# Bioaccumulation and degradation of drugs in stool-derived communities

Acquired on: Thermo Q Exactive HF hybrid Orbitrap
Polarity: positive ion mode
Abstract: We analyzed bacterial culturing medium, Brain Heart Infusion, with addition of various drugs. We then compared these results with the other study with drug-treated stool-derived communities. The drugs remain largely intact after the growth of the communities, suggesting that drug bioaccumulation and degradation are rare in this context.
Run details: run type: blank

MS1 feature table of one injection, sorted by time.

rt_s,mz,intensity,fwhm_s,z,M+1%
188,220.640,1.2e5,3,-,-
188,380.887,1.1e5,11,-,-
188,234.643,6.0e4,3,-,-
188,153.033,5.8e4,11,-,-
188,86.060,4.5e5,3,-,-
188,198.177,1.4e5,7,-,-
188,224.012,1.0e5,13,-,-
188,216.158,7.9e4,3,-,-
188,522.297,7.6e4,3,-,-
188,79.034,6.6e4,10,-,-
188,386.239,6.6e4,3,-,-
188,60.081,6.2e4,10,-,-
188,160.181,6.0e4,5,-,-
188,359.819,6.0e4,17,-,-
188,119.086,4.3e4,3,-,-
189,380.235,6.5e5,3,2,44
189,485.973,7.0e4,8,-,-
189,195.994,5.5e4,5,-,-
189,287.889,3.4e5,30,-,-
189,296.965,7.3e4,5,-,-
189,346.032,5.7e4,6,-,-
189,330.916,5.2e4,8,-,-
189,239.935,4.2e4,6,-,-
190,284.484,5.6e5,3,3,56
190,193.930,2.5e5,33,-,-
190,444.264,1.7e5,3,2,38
190,453.182,1.2e5,3,2,79
190,196.180,1.1e5,5,-,-
190,439.254,7.7e4,5,-,-
190,361.842,7.2e4,5,-,-
190,201.991,6.2e4,9,-,-
190,326.920,5.7e4,9,-,-
190,405.824,4.8e4,3,-,-
190,252.189,3.9e4,7,-,-
190,145.954,3.6e4,4,-,-
190,214.035,1.7e5,6,-,-
190,109.101,8.1e4,8,-,-
190,318.887,6.2e4,10,-,-
190,196.154,6.2e4,21,-,-
190,99.092,5.7e4,16,-,-
190,134.060,4.8e4,9,-,-
190,127.075,4.6e4,5,-,-
190,196.186,4.0e4,3,-,-
190,328.915,4.3e5,33,1,15
190,260.805,3.4e5,5,3,53
190,139.963,1.7e5,17,-,-
190,355.876,1.6e5,12,-,-
190,417.664,1.1e5,4,-,-
190,285.893,5.4e4,7,-,-
190,213.077,4.8e4,9,-,-
190,315.149,4.5e4,3,-,-
190,100.933,3.6e4,3,-,-
191,95.049,5.1e5,13,1,7
191,214.149,2.3e5,6,-,-
191,305.899,1.8e5,30,-,-
191,339.860,1.3e5,11,-,-
191,293.196,6.3e4,42,-,-
191,151.112,5.4e4,5,-,-
191,188.107,4.9e4,6,-,-
191,462.147,4.7e4,5,-,-
191,111.081,4.7e4,12,-,-
191,252.181,4.7e4,6,-,-
191,146.118,4.5e4,8,-,-
191,385.957,4.2e4,5,-,-
191,72.938,3.4e4,3,-,-
191,314.850,1.0e5,10,-,-
191,196.221,6.4e4,10,-,-
191,111.044,5.4e4,7,-,-
191,145.122,5.3e4,13,-,-
191,388.803,4.9e4,4,-,-
191,261.109,4.7e4,6,-,-
191,190.123,4.1e4,9,-,-
191,158.985,3.6e4,5,-,-
192,77.039,2.1e5,5,-,-
192,214.105,2.1e5,24,-,-
192,212.165,4.2e4,5,-,-
192,181.122,4.2e4,5,-,-
192,202.144,4.0e4,3,-,-
192,206.067,3.6e4,2,-,-
192,105.045,3.3e4,6,-,-
192,167.081,3.1e4,3,-,-
192,149.117,6.7e4,8,-,-
192,244.191,5.0e4,3,-,-
192,177.112,4.9e4,6,-,-
193,332.860,4.9e4,6,-,-
193,156.102,4.3e4,4,-,-
193,380.198,4.1e4,2,-,-
193,113.060,3.8e4,3,-,-
193,417.847,1.0e5,15,-,-
193,207.159,5.5e4,4,-,-
193,62.061,4.7e4,8,-,-
193,139.075,4.6e4,4,-,-
193,122.060,4.3e4,5,-,-
194,236.998,6.2e4,3,-,-
194,356.279,4.6e4,7,-,-
194,240.131,4.0e4,4,-,-
194,119.086,5.4e4,4,-,-
194,181.134,4.7e4,3,-,-
194,165.091,4.4e4,5,-,-
194,198.134,3.7e4,4,-,-
194,219.157,3.4e4,3,-,-
195,198.177,1.1e5,3,-,-
195,298.877,1.1e5,13,-,-
195,339.904,9.6e4,12,-,-
195,193.974,6.6e4,4,-,-
195,392.884,5.9e4,9,-,-
195,69.045,4.9e4,9,-,-
195,72.938,4.1e4,3,-,-
195,81.017,6.3e5,13,-,-
195,196.161,7.6e4,3,-,-
195,168.016,5.7e4,12,-,-
196,366.865,6.5e4,7,-,-
196,232.113,5.6e4,8,-,-
196,206.067,3.7e4,3,-,-
196,131.118,3.3e4,3,-,-
196,183.101,6.6e4,12,-,-
196,173.081,4.4e4,5,-,-
196,228.105,3.8e4,4,-,-
196,204.918,3.7e4,3,-,-
196,271.916,3.2e5,15,-,-
196,185.023,1.5e5,12,-,-
196,289.927,1.1e5,11,-,-
196,218.984,9.9e4,7,-,-
196,177.958,6.1e4,18,-,-
196,141.983,4.8e4,5,-,-
196,208.039,4.5e4,5,-,-
196,104.107,3.9e4,12,-,-
196,252.997,3.8e4,5,-,-
196,233.122,3.5e4,4,-,-
197,86.060,5.6e5,12,-,-
197,84.960,3.1e5,13,-,-
197,312.943,1.5e5,16,-,-
197,128.951,1.1e5,27,-,-
197,152.947,6.6e4,17,-,-
197,110.009,5.6e4,2,-,-
197,211.061,4.8e4,16,-,-
197,339.068,4.5e4,7,-,-
197,226.082,4.3e4,7,-,-
197,150.063,3.8e4,3,-,-
197,218.110,3.5e4,6,-,-
197,250.165,3.1e4,2,-,-
197,132.108,5.4e4,3,-,-
197,153.102,4.7e4,3,-,-
197,146.060,4.6e4,7,-,-
197,178.123,4.5e4,4,-,-
197,89.116,4.1e4,8,-,-
197,160.097,3.8e4,3,-,-
197,129.052,2.9e4,3,-,-
198,142.962,8.9e4,32,-,-
198,109.076,8.7e4,36,-,-
198,174.112,8.3e4,18,-,-
198,444.807,6.6e4,8,-,-
198,178.035,4.8e4,2,-,-
198,214.102,4.4e5,34,-,-
198,214.070,1.8e5,13,-,-
198,103.055,6.6e4,86,-,-
198,122.081,5.3e4,3,-,-
198,228.123,5.3e4,3,-,-
198,249.169,3.9e4,7,-,-
198,214.080,4.1e5,12,-,-
198,214.074,2.2e5,19,-,-
198,203.223,2.0e5,8,-,-
198,190.979,8.5e4,10,-,-
198,248.901,6.6e4,10,-,-
198,230.890,6.3e4,9,-,-
198,296.207,5.8e4,8,-,-
198,285.893,4.7e4,2,-,-
199,143.997,3.2e5,13,-,-
199,214.146,2.5e5,3,-,-
199,323.888,8.3e4,13,-,-
199,170.118,6.0e4,20,-,-
199,249.185,4.8e4,3,-,-
199,146.118,4.1e4,4,-,-
199,209.154,3.8e4,10,-,-
199,141.102,3.5e4,3,-,-
199,63.998,7.8e4,23,-,-
199,193.974,4.8e4,3,-,-
199,177.112,4.7e4,3,-,-
199,173.081,3.9e4,5,-,-
199,196.126,3.9e4,5,-,-
200,95.049,7.4e5,18,1,9
200,233.112,2.9e5,31,-,-
200,111.969,6.6e4,29,-,-
200,187.133,5.0e4,4,-,-
200,105.045,3.1e4,3,-,-
200,163.095,5.6e4,23,-,-
200,123.117,5.5e4,2,-,-
200,232.113,5.3e4,10,-,-
200,127.039,4.9e4,5,-,-
200,149.953,4.7e4,8,-,-
201,214.032,2.9e5,19,-,-
201,77.040,2.9e5,21,-,-
201,214.109,1.8e5,14,-,-
201,131.974,1.0e5,18,-,-
201,213.077,5.3e4,7,-,-
201,392.287,4.7e4,6,-,-
201,93.070,3.5e4,4,-,-
201,242.982,4.2e5,26,1,12
201,214.145,2.8e5,2,-,-
201,159.030,1.3e5,25,-,-
201,160.023,1.2e5,12,-,-
201,214.970,9.9e4,11,-,-
201,291.951,5.2e4,8,-,-
201,245.129,5.1e4,12,-,-
201,157.086,4.5e4,7,-,-
201,139.112,4.4e4,9,-,-
201,228.105,4.0e4,4,-,-
201,141.983,3.9e4,4,-,-
201,129.979,3.7e4,7,-,-
201,113.964,7.2e5,33,-,-
201,90.092,4.3e5,34,-,-
201,236.072,1.7e5,21,-,-
201,61.011,7.1e4,15,-,-
201,462.146,6.5e4,24,-,-
201,196.156,6.0e4,4,-,-
201,344.035,5.9e4,6,-,-
201,361.842,5.6e4,4,-,-
201,204.123,5.4e4,28,-,-
201,239.935,4.8e4,2,-,-
201,126.074,4.8e4,6,-,-
201,99.531,4.5e4,8,-,-
201,211.169,4.0e4,3,-,-
201,127.112,3.7e4,8,-,-
201,150.063,3.5e4,5,-,-
201,145.050,3.3e4,8,-,-
202,89.060,6.5e5,75,-,-
202,214.035,2.2e5,4,-,-
202,236.113,8.3e4,10,-,-
202,151.112,6.9e4,20,-,-
202,169.086,6.3e4,35,-,-
202,252.189,6.1e4,10,-,-
202,240.131,5.5e4,9,-,-
202,357.870,4.4e4,2,-,-
202,86.060,6.2e5,7,-,-
202,113.060,6.7e4,13,-,-
202,172.097,6.3e4,5,-,-
202,249.939,5.1e4,6,-,-
202,332.860,4.9e4,5,-,-
202,140.962,4.6e4,10,-,-
202,129.091,4.6e4,2,-,-
202,271.227,3.5e4,6,-,-
203,80.021,1.4e5,27,-,-
203,160.097,5.1e4,9,-,-
203,214.120,4.5e4,3,-,-
203,79.009,1.0e5,12,-,-
203,119.086,6.8e4,5,-,-
203,135.080,6.6e4,15,-,-
203,165.112,5.1e4,6,-,-
203,98.512,1.4e5,22,-,-
203,208.154,5.3e4,36,-,-
203,126.091,4.6e4,10,-,-
203,141.954,3.9e4,4,-,-
203,121.101,3.0e4,4,-,-
204,252.045,6.0e4,7,-,-
204,129.052,5.2e4,11,-,-
204,118.069,5.1e4,8,-,-
204,220.934,5.0e4,3,-,-
204,133.099,4.1e4,3,-,-
204,259.148,4.0e4,3,-,-
204,112.051,3.7e4,3,-,-
204,124.097,1.2e5,17,-,-
204,326.920,6.3e4,11,-,-
204,140.107,5.0e4,7,-,-
204,160.973,4.9e4,5,-,-
204,139.075,4.5e4,9,-,-
204,178.035,4.3e4,7,-,-
204,433.331,3.6e4,3,-,-
205,214.112,1.1e5,5,-,-
205,228.123,4.8e4,4,-,-
205,187.097,4.4e4,4,-,-
205,232.961,4.2e4,2,-,-
205,192.976,3.9e4,7,-,-
205,157.097,3.9e4,2,-,-
205,227.127,3.7e4,2,-,-
205,214.149,2.4e5,7,-,-
205,149.117,6.3e4,17,-,-
205,346.032,5.1e4,10,-,-
205,127.075,4.7e4,7,-,-
205,286.855,4.4e4,15,-,-
205,145.954,3.6e4,3,-,-
206,138.055,6.2e4,7,-,-
206,111.044,4.2e4,5,-,-
206,228.105,4.1e4,3,-,-
206,148.097,3.9e4,5,-,-
206,212.100,3.8e4,3,-,-
206,214.070,1.8e5,11,-,-
206,344.930,6.8e4,28,-,-
206,87.064,5.3e4,5,-,-
206,99.044,4.9e4,10,-,-
206,240.987,4.8e4,3,-,-
206,122.081,4.7e4,6,-,-
206,252.997,4.4e4,2,-,-
206,62.061,4.1e4,12,-,-
206,139.050,4.1e4,3,-,-
206,154.967,3.6e4,5,-,-
206,142.004,1.2e5,22,-,-
206,95.086,9.1e4,18,-,-
206,196.119,9.0e4,19,-,-
206,392.884,8.0e4,9,-,-
206,385.350,6.8e4,10,-,-
206,119.086,6.7e4,3,-,-
206,69.070,5.6e4,10,-,-
206,196.187,4.6e4,13,-,-
206,118.069,4.5e4,4,-,-
206,123.117,4.2e4,4,-,-
206,250.165,3.1e4,2,-,-
207,91.055,2.7e5,52,-,-
207,158.961,6.1e4,21,-,-
207,93.070,4.5e4,5,-,-
207,120.091,3.8e4,3,-,-
207,206.067,3.8e4,5,-,-
207,157.974,7.6e4,27,-,-
207,236.149,5.1e4,4,-,-
207,360.180,4.2e4,2,-,-
208,214.099,3.8e5,11,-,-
208,196.180,1.2e5,9,-,-
208,177.055,8.5e4,12,-,-
208,163.142,7.2e4,6,-,-
208,339.345,5.6e4,7,-,-
208,432.902,5.0e4,2,-,-
208,156.102,4.9e4,15,-,-
208,203.139,4.3e4,6,-,-
208,146.118,4.1e4,11,-,-
208,343.154,4.0e4,13,-,-
208,407.820,7.4e4,8,-,-
208,134.060,6.9e4,11,-,-
208,197.167,6.9e4,10,-,-
208,69.045,5.2e4,18,-,-
208,190.123,5.1e4,8,-,-
208,100.933,4.6e4,5,-,-
208,177.112,4.4e4,15,-,-
208,122.060,4.2e4,18,-,-
208,108.081,3.7e4,2,-,-
208,183.113,3.0e4,6,-,-
208,359.819,5.8e4,5,-,-
208,165.091,5.7e4,14,-,-
208,111.081,4.7e4,10,-,-
208,368.860,4.5e4,7,-,-
208,193.974,4.2e4,3,-,-
209,196.180,1.2e5,5,-,-
209,220.891,1.1e5,19,-,-
209,221.153,5.3e4,13,-,-
209,89.116,4.4e4,5,-,-
209,140.071,3.9e4,3,-,-
209,79.025,7.2e4,10,-,-
209,339.904,5.7e4,6,-,-
209,125.107,5.1e4,24,-,-
209,223.154,4.4e4,4,-,-
209,272.863,3.6e4,3,-,-
210,102.128,8.0e5,24,-,-
210,211.940,1.2e5,31,-,-
210,79.009,7.7e4,12,-,-
210,181.122,4.9e4,15,-,-
210,124.059,4.9e4,10,-,-
210,148.112,3.7e4,3,-,-
210,199.133,3.3e4,4,-,-
210,85.085,3.1e4,3,-,-
210,214.150,1.4e5,2,-,-
210,214.065,6.9e4,3,-,-
210,163.124,6.9e4,6,-,-
210,249.206,5.4e4,15,-,-
210,150.063,4.8e4,3,-,-
210,173.117,4.4e4,4,-,-
210,218.139,4.0e4,3,-,-
211,361.842,5.4e4,10,-,-
211,137.071,5.0e4,10,-,-
211,72.938,4.5e4,15,-,-
211,344.035,4.4e4,9,-,-
211,126.091,4.2e4,2,-,-
211,264.964,3.8e4,4,-,-
211,320.884,2.8e4,3,-,-
211,261.110,5.6e4,5,-,-
211,171.993,4.6e4,3,-,-
211,99.092,4.6e4,9,-,-
211,447.347,4.5e4,5,-,-
211,227.128,4.3e4,4,-,-
211,270.279,4.3e4,7,-,-
211,372.319,4.1e4,3,-,-
211,182.081,3.8e4,3,-,-
211,254.223,3.7e4,3,-,-
211,288.983,3.6e4,4,-,-
211,214.101,2.7e5,6,-,-
211,356.279,5.8e4,4,-,-
211,178.035,4.8e4,3,-,-
211,206.067,4.7e4,5,-,-
211,196.153,3.5e4,2,-,-
211,232.961,3.5e4,7,-,-
212,396.903,6.2e4,12,-,-
212,330.916,5.7e4,15,-,-
212,329.918,4.3e4,10,-,-
212,125.096,3.7e4,9,-,-
212,184.989,3.3e4,6,-,-
212,132.130,5.1e4,29,-,-
212,196.183,4.6e4,2,-,-
212,289.927,3.7e4,4,-,-
212,158.961,3.5e4,5,-,-
213,346.032,5.5e4,5,-,-
213,73.065,5.9e4,32,-,-
213,197.154,4.8e4,13,-,-
213,150.063,4.3e4,3,-,-
